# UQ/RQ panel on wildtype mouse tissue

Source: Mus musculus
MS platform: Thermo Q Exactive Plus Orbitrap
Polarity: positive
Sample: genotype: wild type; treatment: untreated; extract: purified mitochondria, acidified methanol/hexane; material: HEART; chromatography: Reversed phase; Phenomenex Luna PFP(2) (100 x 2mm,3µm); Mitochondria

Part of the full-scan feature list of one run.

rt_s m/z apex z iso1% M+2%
269 800.628 4.7e4 - - -
269 942.734 1.6e4 - - -
270 638.575 7.6e4 - - -
270 864.709 7.6e4 - - -
270 736.654 6.9e4 - - -
270 637.394 6.8e4 - - -
270 756.597 6.7e4 - - -
270 768.654 6.2e4 - - -
270 795.688 5.5e4 - - -
270 880.726 4.8e4 - - -
270 668.610 4.1e4 - - -
270 737.646 3.8e4 - - -
271 767.510 7.2e4 - - -
271 907.655 7.1e4 - - -
271 744.451 6.5e4 - - -
271 738.630 6.4e4 - - -
271 838.703 5.9e4 - - -
271 732.540 5.7e4 - - -
271 796.684 5.6e4 - - -
271 722.627 5.2e4 - - -
271 612.520 4.5e4 - - -
271 751.661 4.5e4 - - -
271 793.540 3.8e4 - - -
271 679.596 3.6e4 - - -
271 984.748 3.4e4 - - -
271 643.987 3.1e4 - - -
271 893.599 7.0e4 - - -
271 614.474 6.7e4 - - -
271 910.752 6.6e4 - - -
271 852.718 6.5e4 - - -
271 767.259 4.7e4 - - -
271 764.660 4.4e4 - - -
271 765.527 2.8e4 - - -
272 785.650 7.3e4 - - -
272 846.609 6.9e4 1 83 77
272 859.670 6.8e4 - - -
272 927.773 6.8e4 - - -
272 915.708 6.7e4 - - -
272 606.558 6.4e4 - - -
272 723.251 5.7e4 - - -
272 825.672 5.5e4 - - -
272 933.685 5.4e4 - - -
272 973.737 5.2e4 1 92 -
272 931.693 4.9e4 - - -
272 777.557 4.8e4 - - -
272 759.264 4.7e4 - - -
272 969.750 4.6e4 - - -
272 723.491 3.8e4 - - -
272 627.537 3.7e4 - - -
272 879.582 3.7e4 - - -
272 630.540 3.5e4 - - -
272 704.627 3.3e4 - - -
272 704.509 2.2e4 - - -
273 766.657 7.5e4 - - -
273 922.761 7.0e4 - - -
273 894.737 6.8e4 - - -
273 974.738 6.6e4 - - -
273 917.692 6.3e4 - - -
273 942.717 6.2e4 1 78 81
273 834.626 6.0e4 - - -
273 850.778 6.0e4 - - -
273 853.737 5.9e4 - - -
273 867.702 5.9e4 - - -
273 976.750 5.7e4 - - -
273 775.577 5.7e4 - - -
273 932.700 5.6e4 - - -
273 755.621 5.5e4 - - -
273 972.750 5.5e4 - - -
273 682.616 5.3e4 1 42 -
273 811.671 5.3e4 - - -
273 975.756 5.2e4 - - -
273 930.689 5.1e4 - - -
273 913.724 5.0e4 - - -
273 970.740 4.8e4 - - -
273 878.808 4.8e4 - - -
273 795.701 4.5e4 - - -
273 735.183 4.4e4 - - -
273 971.759 4.2e4 - - -
273 904.666 4.2e4 - - -
273 650.608 4.0e4 - - -
273 925.776 4.0e4 - - -
273 989.722 3.9e4 - - -
273 998.782 3.4e4 - - -
273 905.657 3.3e4 - - -
273 879.776 3.1e4 - - -
273 718.545 3.1e4 - - -
273 741.255 2.7e4 - - -
273 736.168 2.7e4 - - -
273 756.615 7.1e4 - - -
273 839.684 6.6e4 - - -
273 742.610 6.6e4 - - -
273 670.558 6.4e4 1 62 -
273 708.634 6.4e4 1 57 -
273 914.728 6.0e4 - - -
273 727.595 5.9e4 - - -
273 780.692 5.7e4 - - -
273 741.615 5.5e4 - - -
273 664.599 5.5e4 - - -
273 899.758 5.2e4 - - -
273 996.798 5.1e4 - - -
